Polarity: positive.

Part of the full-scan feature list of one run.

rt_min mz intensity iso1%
11.14 149.953 5.1e0 -
11.15 128.958 2.6e1 -
11.15 633.216 1.9e1 -
11.15 110.522 7.1e0 -
11.15 102.017 5.1e0 -
11.17 139.989 3.9e1 -
11.17 201.018 2.5e1 -
11.17 112.965 1.3e1 -
11.17 156.995 9.9e0 -
11.17 101.075 6.1e0 -
11.17 153.982 4.1e0 -
11.18 158.008 9.1e0 -
11.20 100.012 1.0e1 -
11.20 171.996 6.1e0 -
11.20 111.524 3.0e1 -
11.20 186.973 2.6e1 -
11.20 138.985 7.5e0 -
11.21 580.302 2.0e1 -
11.22 241.895 2.4e1 -
11.22 115.970 2.0e1 -
11.23 185.987 1.0e1 -
11.23 101.012 6.1e0 -
11.24 112.968 1.1e1 -
11.24 100.959 5.3e0 -
11.25 354.287 2.4e1 -
11.25 188.988 5.1e0 -
11.26 182.986 3.2e1 -
11.26 101.511 6.1e0 -
11.26 505.271 3.5e1 -
11.26 184.993 2.5e1 -
11.26 561.286 1.1e1 -
11.27 581.318 6.1e0 -
11.28 139.993 3.6e1 -
11.28 155.001 3.1e1 -
11.28 470.253 1.4e1 -
11.29 470.242 1.6e1 -
11.29 165.987 1.1e1 -
11.29 258.890 7.3e0 -
11.29 538.329 7.1e0 -
11.29 159.964 4.1e0 -
